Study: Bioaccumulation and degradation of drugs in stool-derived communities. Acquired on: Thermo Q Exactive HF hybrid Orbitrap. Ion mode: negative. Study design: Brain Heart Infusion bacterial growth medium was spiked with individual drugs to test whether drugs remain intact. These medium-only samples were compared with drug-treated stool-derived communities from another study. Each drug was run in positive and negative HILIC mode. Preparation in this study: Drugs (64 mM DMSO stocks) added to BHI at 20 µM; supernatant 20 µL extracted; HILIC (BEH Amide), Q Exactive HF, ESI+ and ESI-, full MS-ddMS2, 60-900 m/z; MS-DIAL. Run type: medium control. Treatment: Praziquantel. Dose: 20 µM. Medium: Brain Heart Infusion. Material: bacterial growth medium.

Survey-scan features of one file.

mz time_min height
133.042 1.46 1.9e5
133.059 1.46 1.8e5
162.048 1.46 1.8e5
158.050 1.46 1.6e5
336.130 1.46 1.4e5
133.077 1.46 1.1e6
290.125 1.46 2.6e5
410.160 1.46 1.8e5
408.145 1.46 1.5e5
125.046 1.47 9.0e5
411.225 1.47 6.8e5
247.044 1.47 2.9e5
339.123 1.47 2.5e5
259.094 1.47 2.0e5
274.130 1.47 2.0e5
158.070 1.47 1.5e5
198.077 1.47 1.5e5
133.079 1.48 8.8e5
156.032 1.48 2.9e5
203.082 1.48 2.2e5
369.131 1.49 3.4e5
373.162 1.49 1.5e5
181.061 1.49 1.3e5
350.146 1.49 1.3e5
216.088 1.49 1.5e6
246.088 1.49 4.6e5
298.105 1.49 1.8e5
125.035 1.49 1.5e5
346.115 1.50 5.4e5
176.082 1.50 2.7e5
245.045 1.50 2.2e5
398.193 1.50 2.0e5
218.026 1.50 1.9e5
330.081 1.50 1.3e5
316.107 1.51 4.8e5
248.033 1.51 4.7e5
258.062 1.51 4.6e5
326.050 1.51 4.5e5
235.926 1.51 2.7e5
232.975 1.51 1.6e5
137.035 1.51 1.3e5
182.996 1.51 5.3e5
454.184 1.51 4.7e5
152.035 1.51 2.9e5
300.073 1.51 1.8e5
296.042 1.52 1.5e5
119.034 1.53 1.3e6
196.072 1.53 6.4e5
248.024 1.53 4.9e5
310.120 1.53 4.1e5
291.200 1.53 2.4e5
333.083 1.53 2.3e5
305.216 1.53 1.7e5
209.066 1.53 1.6e5
138.019 1.53 1.5e5
205.009 1.53 1.4e5
200.056 1.54 3.6e5
112.964 1.54 2.7e5
241.191 1.54 2.3e5
183.041 1.54 2.0e5
179.034 1.54 1.6e5
156.103 1.54 1.4e5
424.176 1.54 7.0e5
133.023 1.54 6.7e5
270.066 1.54 3.9e5
277.184 1.54 2.3e5
256.838 1.54 1.9e5
430.220 1.54 1.7e5
376.181 1.56 2.9e5
264.088 1.56 2.0e5
270.110 1.56 1.6e5
306.120 1.56 1.6e5
88.011 1.56 2.7e5
500.226 1.56 2.2e5
357.080 1.56 1.4e5
189.034 1.57 1.0e6
214.108 1.57 3.0e5
224.104 1.57 2.4e5
128.071 1.58 4.0e5
184.043 1.58 3.2e5
302.092 1.58 2.9e5
155.046 1.58 1.6e5
172.061 1.58 1.1e6
215.103 1.58 7.6e5
241.192 1.58 2.6e5
80.964 1.58 1.9e5
431.161 1.58 1.4e5
252.948 1.59 2.8e5
470.161 1.59 2.6e5
364.146 1.59 1.5e5
229.037 1.59 1.5e5
241.108 1.60 2.6e5
263.104 1.60 2.1e5
522.177 1.60 1.6e5
71.013 1.60 1.5e5
233.028 1.60 4.0e5
321.109 1.60 3.9e5
414.188 1.60 3.8e5
191.001 1.60 3.2e5
246.067 1.60 3.2e5
